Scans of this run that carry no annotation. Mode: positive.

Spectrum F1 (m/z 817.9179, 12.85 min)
strong (>30%): 817.9199
medium (5-30%): 108.0878 119.0765 137.1105 237.1727 293.2106 322.7128 343.1874 351.2330 351.7473 380.7670 438.3219 439.3172 460.3122 496.8464 501.8485 505.3550 518.3476 525.8799 526.3951 544.2595 545.8839 547.9016 553.3642 583.4005 612.4090 633.4359 634.9552 691.5076 699.9814 714.2438 723.2296 750.3332 764.0527 792.3627 798.7886

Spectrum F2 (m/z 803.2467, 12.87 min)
strong (>30%): 803.2457
medium (5-30%): 351.2362 371.2421 409.2924 438.2930 438.8106 467.8252 496.3497 525.8790 554.3928 584.9233 612.9285 679.4631 703.7272 759.5382 783.9255
weak (<5%): 115.0779 117.0996 175.0813 215.1622 259.1682 267.1822 333.0153 348.2074 370.2354 380.2583 437.2994 447.3105 497.8451 516.8658 525.3753 553.2903 554.8920 586.7386 778.4136 799.8466

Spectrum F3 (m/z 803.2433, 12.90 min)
strong (>30%): 803.2485
medium (5-30%): 87.0474 409.2776 465.0819 468.3416 496.3488 553.3795 554.8877 555.8984 662.4642 737.5337 749.8722
weak (<5%): 115.0781 117.0894 313.2158 409.7891 467.8404 495.3438 525.8706 550.0502 561.3817 583.4095 585.4300 585.9399 612.4351 621.4465 640.9597 727.9919 734.5128 736.5131 748.5173 749.2027 761.8032 784.2545 797.2798

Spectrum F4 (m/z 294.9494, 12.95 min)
strong (>30%): 115.9682 117.9639
medium (5-30%): 92.9489 97.9557 105.9637 114.9610 116.9777 116.9971 118.9642 119.9585 120.9609 133.9790 136.9758 141.9931 142.1589 147.0861 158.9686 166.1215 182.2023 185.9757 199.0118 205.1070 211.9581 213.9487 217.1161 229.9674 231.9582 232.9552 241.8930 247.1749 247.9740 249.9676 250.2442 250.9649 293.1266 293.1709

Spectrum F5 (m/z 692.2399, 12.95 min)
strong (>30%): 490.3337 533.8718 692.2408
medium (5-30%): 218.9949 255.1710 328.3597 359.2451 377.2434 410.3092 425.9427 433.3398 439.8023 448.1843 465.9790 467.8261 473.9865 489.3408 498.6668 504.3430 516.3718 526.3607 551.3945 583.4031 606.8954 613.9472 621.5118 627.4335 640.6788 655.9659 656.3217 670.4691

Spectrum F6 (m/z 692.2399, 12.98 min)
strong (>30%): 467.3231 692.2354
medium (5-30%): 117.0938 189.0218 253.1647 306.2134 391.2431 402.2430 410.2930 431.2889 438.3068 446.7961 482.8218 489.6691 498.9997 504.8520 508.0149 508.3914 516.3698 525.2665 540.8579 541.8616 612.4193 613.9372 634.9557 655.4662 655.7004 655.9855 656.9584 661.4650 677.2344 677.5034 689.2849 689.4727 690.4706

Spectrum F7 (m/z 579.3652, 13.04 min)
strong (>30%): 579.3644
medium (5-30%): 95.1306 109.1006 156.0492 158.9759 177.0166 178.9101 183.0124 200.9897 206.9977 231.0702 243.0990 263.0895 271.1339 273.1902 279.0985 281.0631 287.1582 327.2296 331.1480 339.1620 344.2280 345.2424 347.2161 363.1570 373.0778 373.2405 381.2584 385.1890 409.2640 411.1946 441.1820 442.2417 509.1684 515.8381 517.9126

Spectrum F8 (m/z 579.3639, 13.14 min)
strong (>30%): 579.3640
medium (5-30%): 155.0800 168.0324 181.0305 185.0893 189.0154 200.0160 210.0927 247.2018 270.1924 273.1742 283.0969 288.9705 289.1458 299.2045 301.2161 309.0361 315.2245 323.2161 327.2925 335.1871 344.2262 345.2302 351.9557 361.1712 364.3404 373.0434 394.2629 411.1007 411.1934 412.2114 413.1944 443.1648 477.3485 507.2509 577.4416

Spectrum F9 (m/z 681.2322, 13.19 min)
strong (>30%): 681.2314
medium (5-30%): 185.0900 215.1577 221.0056 309.9187 343.2260 394.9200 410.2603 449.6621 460.3012 467.8193 468.2943 493.3443 497.7520 499.0214 506.6800 518.3542 525.3752 554.8958 575.9449 578.8971 583.9183 612.4169 665.4792

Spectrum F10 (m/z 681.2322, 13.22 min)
strong (>30%): 681.2296
medium (5-30%): 103.0168 186.1297 221.0199 260.9182 317.2154 391.9345 395.2708 427.2099 431.8078 435.3139 439.8430 439.9676 446.8033 452.8202 453.2896 460.8237 482.3355 487.9885 524.3403 526.3607 575.4615 584.3998 584.9045 603.6982 605.4236 612.4379 612.4780 613.4132 642.9278 643.8506 644.1533 644.7589 644.9305 645.8497

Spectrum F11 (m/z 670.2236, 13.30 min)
strong (>30%): 667.4270 670.2231
medium (5-30%): 230.1623 301.2408 320.0223 323.2131 330.7115 351.2406 387.2491 401.1895 405.2696 408.8071 409.2816 430.2897 438.8217 445.3024 447.3036 449.9858 467.8284 468.8657 503.3462 518.0997 518.3694 525.8801 533.1123 548.3858 605.9766 621.5119 641.9503 666.7194 667.2129 667.8287 668.4189

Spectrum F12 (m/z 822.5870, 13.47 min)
strong (>30%): 822.5860
medium (5-30%): 117.0909 157.1039 157.1313 158.9683 177.0218 186.1317 221.0014 246.1398 257.1642 322.2085 331.2167 361.0535 383.2288 386.1375 389.2612 409.2761 415.2216 438.8118 447.3077 458.8112 466.2977 467.3195 496.3258 496.3436 496.3554 496.8436 554.3821 612.4169 621.4312 641.5447 757.5306 806.6263 817.2418 820.7350

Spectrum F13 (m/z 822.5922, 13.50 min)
strong (>30%): 822.5905
medium (5-30%): 158.9706 196.0319 215.1446 233.1840 255.1658 285.1032 351.2502 357.9886 374.9567 408.2628 409.7906 410.2857 438.2988 466.3272 467.3249 483.2200 495.8434 497.3562 525.3652 583.4028 603.4268 606.9186 632.4679 641.4840 670.4637 729.5542 767.2124 776.2751 785.9091 786.5558 795.5545 796.5488 803.2695 804.5829 818.6680

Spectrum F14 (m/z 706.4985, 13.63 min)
strong (>30%): 151.0902 706.4930
medium (5-30%): 164.0132 179.1255 180.1140 215.1507 309.0392 380.7578 395.0720 403.2658 427.1880 432.7778 436.3712 439.2993 450.9760 452.2941 461.2973 473.9877 489.8376 493.3329 516.8726 566.3784 577.8900 580.0808 638.4574 663.4484 664.9271 670.2337 670.4698 671.3503 680.2133 685.4913 691.0248 700.4716

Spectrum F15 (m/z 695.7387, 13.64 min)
strong (>30%): 255.0722 695.7357
medium (5-30%): 158.9773 179.1201 304.2142 335.7107 343.2327 351.2315 394.2739 409.9357 415.2862 431.1991 455.3047 467.3259 468.3087 488.9840 494.0304 496.8579 524.8572 532.6971 533.8770 540.4102 540.8864 555.7263 565.7296 584.3879 604.4091 613.4212 623.0892 640.2011 642.9656 650.3463 658.9933 659.4528 677.9643

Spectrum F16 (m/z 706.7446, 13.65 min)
strong (>30%): 706.7438
medium (5-30%): 115.0774 146.9163 151.0876 184.8969 299.0526 330.9922 365.2357 402.2800 410.2699 422.7862 426.1693 431.2858 431.9548 473.1665 518.8536 525.3629 533.3810 561.3972 564.4205 577.3926 578.3770 595.4498 629.6716 655.5532 669.4658 670.2119 678.4562 700.9413 704.9474

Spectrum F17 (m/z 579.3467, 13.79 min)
strong (>30%): 579.3492
medium (5-30%): 132.9818 168.0780 180.8612 184.0728 221.0072 233.0037 242.1589 243.9410 255.0531 299.1908 327.2242 328.2302 341.1636 343.2214 345.1998 346.2533 355.0907 357.1916 367.1640 373.1880 373.2469 389.0445 409.1501 413.2740 420.4785 426.2418 443.1571 446.1445 452.2918 507.1664 533.3255 541.3314 549.3533 577.3343 577.4170

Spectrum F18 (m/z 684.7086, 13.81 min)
strong (>30%): 684.7072
medium (5-30%): 117.0893 117.1086 158.9682 191.1302 216.1743 235.0261 292.1630 315.1909 335.2086 343.2302 347.0085 347.2085 366.2260 375.2187 394.2575 397.1561 420.2627 438.3439 449.1858 449.9529 460.8042 481.8208 483.0608 496.3150 525.3372 567.3677 568.2583 574.8740 592.8724 599.3958 620.4125 620.9055 629.0931 642.9402 662.5854

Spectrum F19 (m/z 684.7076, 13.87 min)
strong (>30%): 684.7106
medium (5-30%): 172.1051 186.1235 196.1404 252.8742 343.8689 346.1841 380.7462 380.9948 382.2025 388.2346 390.9223 421.2611 446.2971 465.3058 467.8177 475.3509 475.8014 487.8279 504.3307 504.3827 512.6536 515.0662 533.3472 537.6807 597.0782 640.4391 661.9835 679.3067

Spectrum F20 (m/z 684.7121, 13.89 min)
strong (>30%): 684.7114
medium (5-30%): 156.0201 184.9784 186.1322 200.9728 336.2191 340.1270 366.2332 388.2588 399.1770 409.0638 425.9444 435.8024 437.7717 439.2855 487.3149 509.0869 511.3545 518.3370 525.3547 569.0719 569.3798 583.3970 591.3804 612.4148 640.2844 656.4621 673.1614 681.9634 682.4026

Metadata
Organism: Mus musculus
Mass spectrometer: maXis
Method: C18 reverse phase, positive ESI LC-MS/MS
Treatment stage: Post-treatment
Time: day after treatment: d14
Treatment: pHMO in drinking water
Material: feces
Tags: Metabolomics
MassIVE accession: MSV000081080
